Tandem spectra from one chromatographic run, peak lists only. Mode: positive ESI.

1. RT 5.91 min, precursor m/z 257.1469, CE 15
vs over 50%: m/z 115.036 / 129.048 / 141.045 / 143.063 / 155.058 / 157.075 / 159.089 / 183.087 / 199.116 / 239.141
s 15 to 50%: m/z 117.050 / 128.038 / 128.042 / 131.065 / 142.049 / 145.077 / 169.072 / 173.106 / 181.071 / 183.080 / 197.098 / 215.108

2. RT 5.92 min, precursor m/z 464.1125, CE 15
vs over 50%: m/z 203.036
s 15 to 50%: m/z 255.008 / 288.111 / 291.109
m 4 to 15%: m/z 115.033 / 152.080 / 169.056 / 173.049 / 173.107 / 200.112 / 204.040 / 239.048 / 246.831 / 261.062 / 271.164 / 287.112 / 289.815 / 309.812 / 317.004 / 328.111 / 329.109 / 448.079

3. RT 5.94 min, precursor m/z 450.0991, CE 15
vs over 50%: m/z 189.023 / 274.097
s 15 to 50%: m/z 275.099
m 4 to 15%: m/z 105.052 / 115.035 / 116.043 / 119.028 / 123.023 / 133.040 / 137.036 / 143.024 / 147.019 / 152.082 / 161.032 / 171.014 / 190.023 / 209.942 / 275.105 / 450.099
w up to 4%: m/z 151.072 / 194.937 / 384.280

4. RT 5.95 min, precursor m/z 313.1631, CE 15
vs over 50%: m/z 105.054 / 129.046 / 129.051 / 131.063 / 142.053 / 143.062 / 154.036 / 155.062 / 156.052 / 197.097 / 197.108 / 199.116 / 200.035 / 209.056 / 209.242 / 210.112 / 278.151 / 283.161 / 295.153 / 313.164
s 15 to 50%: m/z 199.008 / 254.206

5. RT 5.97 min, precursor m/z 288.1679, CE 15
vs over 50%: m/z 120.067 / 127.992 / 141.050 / 144.076 / 146.085 / 150.978 / 151.030 / 158.046 / 162.032 / 196.934 / 229.043 / 229.098 / 229.108 / 288.169
s 15 to 50%: m/z 131.062 / 136.951 / 165.899 / 191.056 / 207.035 / 225.822 / 230.089 / 247.126

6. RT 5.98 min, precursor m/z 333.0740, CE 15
vs over 50%: m/z 116.897 / 117.051 / 146.964 / 159.093 / 162.062 / 185.037 / 209.097 / 215.003 / 221.060 / 241.119 / 256.895 / 279.895 / 316.106 / 323.025
s 15 to 50%: m/z 109.083 / 110.052 / 112.882 / 115.036 / 147.056 / 159.019 / 294.763 / 319.015

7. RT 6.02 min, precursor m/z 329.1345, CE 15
vs over 50%: m/z 329.135
s 15 to 50%: m/z 213.066 / 233.069 / 267.105
m 4 to 15%: m/z 105.057 / 123.029 / 137.045 / 145.048 / 159.062 / 161.041 / 183.095 / 187.051 / 189.048 / 196.061 / 197.072 / 201.066 / 209.072 / 251.112 / 265.087 / 275.108 / 293.111 / 293.120

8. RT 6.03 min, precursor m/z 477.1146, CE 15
vs over 50%: m/z 477.115
s 15 to 50%: m/z 301.105 / 302.107
m 4 to 15%: m/z 112.994 / 142.827 / 153.006 / 193.048 / 225.116 / 253.793 / 285.132 / 301.133 / 302.095 / 303.084 / 303.111 / 304.087 / 305.327 / 317.993 / 325.694 / 330.040 / 431.081 / 435.151 / 451.152

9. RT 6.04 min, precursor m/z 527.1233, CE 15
vs over 50%: m/z 527.124
s 15 to 50%: m/z 118.964 / 240.989 / 255.180 / 281.179 / 291.073 / 317.087 / 350.199 / 351.105 / 351.114 / 353.156 / 362.788 / 389.410
m 4 to 15%: m/z 126.991 / 134.076 / 171.101 / 185.117 / 191.119 / 250.807 / 273.106 / 349.194 / 351.081

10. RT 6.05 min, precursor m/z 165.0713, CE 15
vs over 50%: m/z 110.019 / 141.056 / 152.047

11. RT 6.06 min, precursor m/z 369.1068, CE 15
vs over 50%: m/z 129.052 / 131.069 / 159.203 / 172.079 / 223.111 / 232.047 / 265.221 / 295.059
s 15 to 50%: m/z 124.015 / 139.942 / 192.235 / 207.006 / 207.081 / 215.104 / 215.799 / 218.054 / 228.038 / 245.084 / 268.234 / 285.079 / 294.039 / 334.216

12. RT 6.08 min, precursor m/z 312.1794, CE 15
vs over 50%: m/z 123.102 / 312.179
s 15 to 50%: m/z 144.084 / 253.112
m 4 to 15%: m/z 124.105 / 133.085 / 151.094 / 254.115
w up to 4%: m/z 105.057 / 129.063 / 145.087

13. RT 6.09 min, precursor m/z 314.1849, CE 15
vs over 50%: m/z 123.101 / 124.107
s 15 to 50%: m/z 117.056 / 119.071 / 134.088 / 144.083 / 145.089 / 151.092 / 254.118 / 255.116
m 4 to 15%: m/z 118.051 / 130.064 / 133.878 / 133.896 / 152.100 / 153.098 / 157.059 / 165.050 / 190.123 / 201.064 / 213.010 / 253.103

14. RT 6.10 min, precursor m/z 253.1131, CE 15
vs over 50%: m/z 115.040 / 117.056 / 128.047 / 173.990
s 15 to 50%: m/z 119.011 / 123.104 / 141.052 / 145.085 / 151.020 / 155.064 / 155.070 / 159.098 / 174.982 / 182.055 / 185.008 / 195.950 / 197.040 / 197.047 / 199.113 / 211.023 / 213.013 / 235.087

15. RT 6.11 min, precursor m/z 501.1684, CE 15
vs over 50%: m/z 174.984 / 220.984 / 283.036
s 15 to 50%: m/z 117.054 / 117.058 / 176.979 / 217.023 / 222.978 / 235.036 / 262.019 / 279.021 / 280.023 / 325.159 / 421.115
m 4 to 15%: m/z 118.060 / 159.098 / 175.989 / 191.997 / 192.992 / 221.985 / 261.016 / 422.119

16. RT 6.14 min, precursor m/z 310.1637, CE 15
vs over 50%: m/z 105.057 / 131.069 / 144.085 / 310.164
s 15 to 50%: m/z 121.086 / 129.064 / 149.077 / 251.097
m 4 to 15%: m/z 103.026 / 106.061 / 107.037 / 107.073 / 115.040 / 129.054 / 145.087 / 156.058 / 157.031
w up to 4%: m/z 108.032 / 116.047 / 132.073 / 187.088 / 245.074

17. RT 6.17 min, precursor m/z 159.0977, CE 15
vs over 50%: m/z 115.008 / 117.023
s 15 to 50%: m/z 102.966 / 116.011 / 116.017 / 117.028 / 118.028 / 129.018 / 130.997 / 131.037 / 132.978 / 144.038
m 4 to 15%: m/z 103.014 / 144.016 / 145.001

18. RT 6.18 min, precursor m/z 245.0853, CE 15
vs over 50%: m/z 103.013 / 109.059 / 138.992 / 158.043 / 159.057 / 167.940 / 171.052 / 188.075 / 209.049 / 226.918 / 227.053
s 15 to 50%: m/z 106.008 / 129.017 / 129.021 / 133.046 / 137.004 / 147.941 / 149.842 / 158.012 / 159.052 / 170.977 / 178.968

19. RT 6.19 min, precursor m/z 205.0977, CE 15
vs over 50%: m/z 104.020 / 107.006 / 117.025 / 159.053 / 163.995
s 15 to 50%: m/z 121.022 / 121.051 / 124.913 / 124.942 / 129.017 / 131.034 / 131.988 / 142.909 / 151.981 / 160.036 / 163.008 / 163.908 / 175.043 / 188.975 / 189.996 / 194.060 / 200.921

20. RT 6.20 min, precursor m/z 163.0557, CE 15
vs over 50%: m/z 130.022 / 163.058
s 15 to 50%: m/z 106.009 / 117.021 / 118.032

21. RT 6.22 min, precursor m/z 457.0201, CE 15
vs over 50%: m/z 281.059
s 15 to 50%: m/z 457.021
m 4 to 15%: m/z 210.789 / 282.062 / 282.068

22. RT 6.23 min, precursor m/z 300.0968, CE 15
vs over 50%: m/z 117.024 / 149.038 / 158.061 / 267.110 / 300.100
s 15 to 50%: m/z 115.006 / 119.037 / 120.037 / 122.019 / 133.050 / 143.028 / 157.038 / 159.048 / 167.018 / 171.050 / 192.901 / 199.016 / 213.039 / 220.958 / 237.003 / 243.019 / 285.068

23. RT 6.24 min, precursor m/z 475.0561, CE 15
vs over 50%: m/z 162.876 / 256.055
s 15 to 50%: m/z 105.106 / 123.066 / 141.018 / 144.030 / 150.922 / 156.027 / 172.996 / 186.046 / 205.074 / 214.861 / 234.013 / 236.990 / 253.043 / 303.034 / 324.107 / 343.335 / 431.074 / 435.957 / 438.835 / 475.051

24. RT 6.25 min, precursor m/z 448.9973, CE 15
vs over 50%: m/z 188.980 / 273.038 / 274.033
s 15 to 50%: m/z 167.076 / 191.078 / 255.109 / 256.993 / 258.976 / 274.008 / 274.046 / 274.950 / 275.056 / 275.949 / 282.686 / 306.990 / 314.895 / 315.862 / 333.116 / 375.985 / 406.008 / 434.131 / 449.000

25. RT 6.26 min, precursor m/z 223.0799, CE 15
vs over 50%: m/z 109.022 / 165.004
s 15 to 50%: m/z 116.011 / 118.028 / 121.014 / 121.054 / 145.043 / 150.047 / 151.050 / 152.002 / 160.995 / 169.025 / 178.005 / 181.031 / 185.972 / 194.022 / 194.889 / 195.026 / 195.118 / 208.040 / 210.023 / 210.035

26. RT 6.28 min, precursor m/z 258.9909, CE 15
vs over 50%: m/z 258.991
s 15 to 50%: m/z 117.024 / 155.024 / 173.027
m 4 to 15%: m/z 107.005 / 115.007 / 128.011 / 129.017 / 130.997 / 145.044 / 147.020 / 153.008 / 163.012 / 174.033 / 174.935 / 219.015 / 220.017
w up to 4%: m/z 105.028 / 107.009 / 118.028 / 123.027 / 165.948

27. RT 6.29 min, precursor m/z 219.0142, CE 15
vs over 50%: m/z 117.023 / 145.043 / 155.024 / 173.027
s 15 to 50%: m/z 107.006 / 115.008 / 128.011 / 129.019 / 130.997 / 145.007 / 153.009 / 154.015 / 156.027 / 158.010 / 163.011 / 219.015
m 4 to 15%: m/z 105.028 / 118.027 / 127.004 / 130.026 / 146.014 / 174.030

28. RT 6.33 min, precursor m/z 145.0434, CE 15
vs over 50%: m/z 115.009
s 15 to 50%: m/z 116.013 / 127.004 / 130.026
m 4 to 15%: m/z 102.069 / 117.024 / 128.012 / 138.072

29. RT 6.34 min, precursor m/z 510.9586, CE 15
vs over 50%: m/z 165.021 / 165.026 / 217.076 / 248.930 / 288.959 / 290.915 / 319.105 / 321.350 / 335.082 / 336.080 / 410.970
s 15 to 50%: m/z 140.963 / 232.992 / 261.923 / 274.950 / 275.954 / 276.933 / 278.001 / 280.944 / 311.948 / 335.040 / 335.945

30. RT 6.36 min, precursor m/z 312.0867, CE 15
vs over 50%: m/z 105.028 / 131.033 / 144.046 / 156.016 / 180.962 / 226.949 / 253.043
s 15 to 50%: m/z 108.002 / 124.067 / 126.896 / 128.012 / 130.030 / 145.046 / 145.052 / 155.008 / 161.072 / 164.953 / 182.977 / 198.965 / 236.762 / 272.306 / 310.081

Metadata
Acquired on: Waters SYNAPT G2-S
